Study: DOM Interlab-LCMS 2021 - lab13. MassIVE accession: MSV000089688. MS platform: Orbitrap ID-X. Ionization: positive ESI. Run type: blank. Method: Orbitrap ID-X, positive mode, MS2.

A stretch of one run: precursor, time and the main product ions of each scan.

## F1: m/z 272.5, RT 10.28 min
57.1: 9
57.7: 1
58.1: 17
71.2: 6
81.2: 1
84.0: 1
102.2: 1
103.3: 1
104.2: 20
107.6: 1
117.9: 1
129.2: 1
159.2: 1
170.0: 1
172.7: 1
173.5: 14
186.2: 1
191.7: 2
231.5: 4
254.5: 3
272.5: 100

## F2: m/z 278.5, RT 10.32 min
149.2: 7
151.2: 10
166.3: 29
170.1: 7
173.5: 7
201.2: 35
214.1: 19
219.3: 100
237.2: 9
278.5: 28

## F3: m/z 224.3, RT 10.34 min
57.0: 7
58.1: 13
60.1: 9
73.0: 9
79.1: 16
91.0: 4
91.1: 9
93.2: 59
95.1: 5
114.1: 76
119.2: 5
121.2: 25
132.1: 32
142.1: 26
155.1: 45
156.1: 7
160.1: 38
165.2: 40
179.2: 6
183.2: 38
201.2: 6
224.3: 100

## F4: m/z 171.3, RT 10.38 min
55.1: 19
57.1: 7
70.1: 8
72.1: 81
83.2: 19
89.2: 58
130.2: 4
130.2: 6
130.3: 11
131.1: 4
149.1: 4
171.3: 100

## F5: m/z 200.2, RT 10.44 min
56.0: 75
73.0: 6
91.0: 7
97.1: 9
108.1: 5
114.1: 10
115.1: 100
118.1: 15
126.1: 5
129.1: 5
136.1: 22
138.1: 75
154.1: 16
159.1: 39
159.1: 9
170.1: 7
173.5: 12
177.1: 23
200.2: 17
200.3: 8
200.4: 5
200.4: 8

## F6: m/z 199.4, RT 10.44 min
55.1: 5
56.0: 57
72.1: 8
73.0: 9
74.2: 100
83.2: 7
91.0: 9
97.1: 28
100.2: 27
108.1: 9
115.1: 97
118.1: 10
129.1: 10
136.1: 31
138.1: 21
146.8: 5
154.1: 11
158.3: 26
159.1: 32
173.5: 5
173.5: 7
199.4: 34

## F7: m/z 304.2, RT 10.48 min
62.6: 5
92.3: 5
113.2: 100
136.7: 5
146.8: 8
154.1: 6
173.5: 18
176.3: 5
182.3: 6
209.1: 16
220.6: 5
227.1: 13
254.7: 5
281.1: 7
286.9: 7
290.7: 5

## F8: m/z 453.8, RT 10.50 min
89.1: 6
101.2: 4
133.2: 5
171.3: 5
173.5: 24
210.4: 100
211.4: 9
226.4: 5
227.4: 30
228.4: 4
239.4: 10
301.4: 4
413.7: 8
435.8: 6
453.8: 25

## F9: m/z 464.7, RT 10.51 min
69.1: 6
101.6: 6
145.1: 6
159.0: 7
168.0: 6
173.5: 50
185.3: 6
227.8: 6
240.3: 8
266.2: 6
283.0: 6
330.4: 57
331.4: 87
332.3: 6
332.4: 14
373.5: 56
374.5: 9
419.5: 6
421.6: 60
422.6: 35
423.6: 10
464.7: 100

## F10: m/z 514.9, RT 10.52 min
89.1: 6
133.2: 7
171.3: 100
172.3: 11
173.5: 11
497.8: 8
498.8: 5
514.9: 7

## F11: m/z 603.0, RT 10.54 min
83.6: 6
89.1: 13
92.8: 6
100.1: 6
101.0: 6
102.5: 7
139.7: 6
146.8: 8
161.2: 6
171.3: 100
172.3: 13
173.5: 24
173.6: 7
196.0: 5
205.5: 6
215.2: 6
233.1: 8
249.4: 6
354.2: 8
519.9: 6
586.0: 7
603.0: 10

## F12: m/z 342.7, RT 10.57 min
95.3: 5
105.1: 4
105.1: 13
128.4: 5
163.2: 18
165.1: 4
173.5: 27
212.3: 5
237.3: 6
240.5: 17
279.2: 4
297.2: 4
300.3: 5
342.7: 100

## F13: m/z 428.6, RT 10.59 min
90.8: 1
91.8: 1
124.3: 1
126.0: 1
134.8: 1
141.2: 1
157.7: 1
173.5: 2
173.5: 5
176.2: 1
195.6: 1
208.8: 1
271.4: 1
273.3: 4
282.0: 1
288.4: 4
289.4: 3
316.4: 6
372.5: 23
372.6: 2
373.5: 3
428.6: 100

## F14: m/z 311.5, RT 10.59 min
71.7: 5
135.2: 21
135.2: 5
153.2: 11
158.2: 12
161.3: 13
173.5: 18
209.3: 100
214.3: 8
237.3: 69
238.4: 6
241.9: 4
255.4: 28
270.4: 27
270.5: 11
293.5: 10
311.5: 12
311.5: 11
311.5: 4

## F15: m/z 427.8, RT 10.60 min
71.2: 30
71.5: 9
83.9: 9
85.2: 42
101.2: 22
111.2: 30
116.1: 8
129.2: 57
135.0: 10
147.2: 20
172.8: 8
173.5: 15
173.5: 19
199.9: 11
269.5: 21
289.4: 12
316.4: 19
327.4: 10
372.5: 100
390.6: 9
417.3: 10
427.6: 21

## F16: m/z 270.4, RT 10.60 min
57.1: 2
71.2: 1
158.2: 26
158.3: 9
214.3: 14
270.4: 27
270.6: 100

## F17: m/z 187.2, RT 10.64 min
55.1: 16
83.2: 27
88.1: 100
119.1: 7
120.1: 8
142.1: 5
143.1: 9
146.2: 9
173.5: 24
173.5: 13
187.3: 50

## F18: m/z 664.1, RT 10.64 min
83.9: 7
108.1: 7
119.7: 6
120.2: 6
169.1: 6
169.9: 6
173.5: 26
383.5: 17
390.7: 6
439.6: 45
440.6: 10
446.0: 7
461.2: 7
492.8: 6
495.8: 100
496.8: 40
529.1: 7
551.9: 51
552.9: 20
608.0: 55
609.0: 20
664.1: 44

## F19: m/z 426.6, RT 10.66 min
68.5: 2
71.5: 2
75.0: 2
101.2: 5
117.4: 2
144.5: 2
173.5: 5
173.5: 9
177.8: 2
194.9: 2
293.3: 2
299.4: 2
324.4: 2
327.1: 2
327.2: 2
355.5: 10
370.5: 14
371.5: 4
411.6: 21
412.6: 4
426.6: 5
426.6: 100

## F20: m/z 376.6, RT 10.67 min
75.1: 5
76.1: 5
85.1: 6
85.3: 5
86.3: 5
101.5: 5
106.0: 5
111.4: 5
139.5: 5
142.5: 6
153.2: 5
164.0: 6
171.2: 5
173.5: 34
180.7: 5
225.9: 6
292.5: 7
302.5: 15
309.0: 6
376.6: 100

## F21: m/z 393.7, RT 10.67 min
89.1: 7
173.5: 5
195.3: 8
322.6: 14
376.6: 100
377.6: 19

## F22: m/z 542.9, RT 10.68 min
89.1: 8
101.2: 100
102.2: 7
133.2: 12
173.5: 6
173.5: 8
327.5: 19
525.9: 5

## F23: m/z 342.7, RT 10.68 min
63.6: 4
68.9: 4
69.1: 5
80.1: 4
83.2: 9
102.1: 5
105.1: 11
109.7: 5
115.2: 5
133.8: 4
137.8: 5
146.8: 7
163.2: 12
173.5: 15
179.6: 5
186.4: 9
200.3: 5
240.5: 12
342.7: 100

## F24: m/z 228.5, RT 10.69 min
56.0: 17
57.1: 14
95.2: 14
115.1: 14
119.1: 33
120.1: 77
126.1: 13
138.1: 11
142.1: 52
143.1: 100
146.1: 13
164.1: 11
164.1: 33
173.5: 19
175.3: 9
182.1: 9
182.2: 8
187.1: 18
187.2: 41
228.3: 18
228.5: 27
228.5: 98

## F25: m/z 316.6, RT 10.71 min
62.4: 5
70.2: 6
71.2: 5
74.4: 5
88.2: 24
106.2: 24
106.4: 5
123.8: 5
164.7: 5
171.6: 5
173.5: 28
191.4: 5
205.8: 5
246.0: 5
283.7: 6
284.6: 7
316.6: 100

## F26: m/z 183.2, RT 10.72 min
57.0: 15
60.0: 31
73.0: 14
91.0: 9
101.1: 5
114.1: 75
119.1: 86
132.1: 35
142.1: 6
142.1: 100
155.1: 46
160.1: 10
173.5: 10
183.2: 11
183.2: 5
183.4: 8

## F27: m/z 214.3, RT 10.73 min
53.2: 5
57.1: 35
57.9: 4
71.2: 26
77.9: 4
82.5: 4
91.0: 14
102.1: 100
132.1: 20
132.1: 9
150.1: 22
155.1: 8
173.1: 10
173.2: 5
173.5: 12
214.3: 66
214.4: 4
214.5: 62

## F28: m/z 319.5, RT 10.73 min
165.2: 100
166.2: 5
166.3: 12
278.5: 25
279.4: 21
319.5: 6

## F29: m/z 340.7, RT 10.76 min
66.4: 5
73.3: 5
78.3: 4
89.5: 4
93.3: 5
138.4: 4
143.8: 6
155.3: 5
167.4: 5
173.5: 24
173.5: 9
186.4: 7
213.6: 5
224.3: 6
300.2: 6
340.7: 100

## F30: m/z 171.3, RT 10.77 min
55.1: 28
57.1: 4
70.1: 10
72.1: 86
83.2: 22
89.2: 76
130.2: 6
130.3: 21
171.3: 100
